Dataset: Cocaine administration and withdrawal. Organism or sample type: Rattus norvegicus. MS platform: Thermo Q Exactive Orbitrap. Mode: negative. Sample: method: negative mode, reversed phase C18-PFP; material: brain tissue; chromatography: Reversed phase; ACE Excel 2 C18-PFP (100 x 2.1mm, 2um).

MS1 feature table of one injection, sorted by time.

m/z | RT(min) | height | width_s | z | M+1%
478.2 | 2.60 | 5.9e3 | 5 | - | -
271.2 | 2.61 | 1.7e4 | 2 | 1 | 19
751.1 | 2.61 | 9.7e3 | 5 | - | -
842.1 | 2.61 | 6.5e3 | 5 | 1 | 69
409.3 | 2.62 | 8.6e3 | 2 | - | -
858.2 | 2.63 | 1.3e4 | 2 | - | -
974.1 | 2.63 | 7.2e3 | 4 | - | -
123.0 | 2.63 | 6.4e3 | 2 | - | -
411.2 | 2.63 | 1.8e4 | 2 | 1 | 25
801.1 | 2.63 | 1.8e4 | 3 | 1 | 41
811.5 | 2.63 | 1.0e4 | 3 | 1 | 52
803.3 | 2.63 | 7.3e3 | 3 | - | -
803.9 | 2.63 | 7.3e3 | 4 | 1 | 77
826.2 | 2.63 | 5.9e3 | 4 | - | -
834.0 | 2.64 | 6.2e3 | 2 | - | -
501.2 | 2.65 | 1.0e4 | 2 | 1 | 53
907.1 | 2.65 | 6.4e3 | 4 | - | -
576.2 | 2.66 | 1.5e4 | 3 | - | -
819.4 | 2.66 | 1.0e4 | 4 | 1 | 63
254.1 | 2.66 | 8.0e3 | 3 | - | -
878.5 | 2.66 | 7.1e3 | 3 | 1 | 77
425.1 | 2.67 | 1.4e4 | 10 | - | -
387.2 | 2.67 | 1.2e4 | 2 | - | -
405.1 | 2.67 | 8.5e3 | 5 | 1 | 40
334.2 | 2.68 | 1.3e4 | 5 | - | -
445.1 | 2.68 | 7.3e3 | 3 | - | -
846.9 | 2.68 | 6.6e3 | 4 | 1 | 55
444.1 | 2.69 | 1.3e4 | 6 | - | -
562.2 | 2.69 | 7.9e3 | 2 | 1 | 42
352.2 | 2.69 | 7.4e3 | 2 | 1 | 37
524.1 | 2.69 | 5.9e3 | 2 | - | -
373.2 | 2.70 | 2.1e4 | 2 | 1 | 21
486.1 | 2.70 | 1.7e4 | 2 | - | -
522.2 | 2.70 | 9.7e3 | 2 | - | -
951.0 | 2.70 | 6.4e3 | 4 | - | -
504.1 | 2.70 | 5.9e3 | 4 | 1 | 52
571.3 | 2.71 | 1.7e4 | 2 | 1 | 29
916.7 | 2.71 | 1.2e4 | 4 | 1 | 54
843.2 | 2.71 | 9.7e3 | 2 | - | -
471.3 | 2.71 | 9.2e3 | 2 | - | -
861.0 | 2.71 | 1.4e4 | 2 | 1 | 43
917.3 | 2.71 | 7.0e3 | 3 | - | -
875.1 | 2.71 | 6.7e3 | 4 | - | -
371.2 | 2.71 | 6.2e3 | 2 | - | -
222.7 | 2.72 | 2.8e4 | 2 | - | -
814.2 | 2.72 | 1.4e4 | 4 | - | -
860.2 | 2.72 | 1.3e4 | 2 | - | -
511.9 | 2.72 | 1.1e4 | 3 | - | -
859.1 | 2.72 | 7.0e3 | 6 | - | -
538.2 | 2.72 | 5.8e3 | 3 | - | -
851.1 | 2.73 | 3.8e4 | 3 | 1 | 60
206.6 | 2.73 | 3.4e4 | 2 | - | -
338.2 | 2.73 | 1.8e4 | 3 | 1 | 23
602.9 | 2.73 | 1.1e4 | 2 | 1 | 33
587.9 | 2.73 | 1.0e4 | 2 | 1 | 26
198.2 | 2.73 | 7.1e3 | 2 | - | -
952.2 | 2.73 | 6.7e3 | 3 | - | -
916.4 | 2.73 | 6.0e3 | 5 | - | -
844.1 | 2.73 | 6.0e3 | 6 | - | -
436.1 | 2.74 | 3.2e4 | 4 | 1 | 27
873.2 | 2.74 | 1.0e4 | 4 | 1 | 67
242.2 | 2.74 | 2.5e4 | 2 | 1 | 21
792.7 | 2.74 | 1.1e4 | 2 | 1 | 47
794.2 | 2.74 | 9.5e3 | 3 | - | -
655.4 | 2.74 | 9.1e3 | 2 | - | -
345.2 | 2.74 | 8.1e3 | 2 | - | -
795.1 | 2.74 | 8.0e3 | 3 | - | -
380.2 | 2.75 | 4.7e4 | 3 | 1 | 21
467.1 | 2.75 | 1.5e4 | 2 | 1 | 28
837.1 | 2.75 | 1.4e4 | 5 | - | -
229.1 | 2.75 | 1.3e4 | 2 | - | -
839.2 | 2.75 | 8.7e3 | 7 | - | -
363.1 | 2.75 | 7.1e3 | 3 | - | -
655.8 | 2.75 | 6.9e3 | 3 | - | -
778.9 | 2.75 | 6.6e3 | 2 | - | -
800.8 | 2.76 | 4.2e4 | 2 | 1 | 39
359.2 | 2.76 | 3.2e4 | 2 | 1 | 30
823.2 | 2.76 | 1.7e4 | 3 | 1 | 63
759.8 | 2.76 | 1.4e4 | 2 | 1 | 61
230.2 | 2.76 | 1.4e4 | 2 | 1 | 19
486.2 | 2.76 | 8.2e3 | 3 | - | -
712.0 | 2.76 | 7.9e3 | 3 | - | -
498.0 | 2.76 | 7.8e3 | 2 | - | -
782.0 | 2.76 | 7.5e3 | 2 | - | -
631.3 | 2.76 | 6.6e3 | 3 | - | -
824.1 | 2.76 | 6.5e3 | 7 | 1 | 80
377.3 | 2.77 | 1.1e4 | 3 | - | -
845.0 | 2.77 | 5.9e3 | 3 | - | -
556.2 | 2.77 | 6.0e3 | 4 | - | -
723.2 | 2.78 | 6.5e3 | 3 | - | -
969.0 | 2.78 | 5.8e3 | 5 | 1 | 96
370.1 | 2.79 | 1.1e4 | 2 | - | -
388.0 | 2.79 | 9.0e3 | 2 | - | -
911.5 | 2.79 | 8.8e3 | 2 | - | -
305.1 | 2.79 | 8.7e3 | 2 | - | -
736.2 | 2.80 | 1.4e4 | 3 | - | -
489.2 | 2.80 | 6.4e3 | 3 | - | -
410.3 | 2.81 | 3.9e4 | 2 | 1 | 23
265.2 | 2.81 | 2.8e4 | 2 | 1 | 23
263.1 | 2.81 | 3.3e4 | 2 | 1 | 24
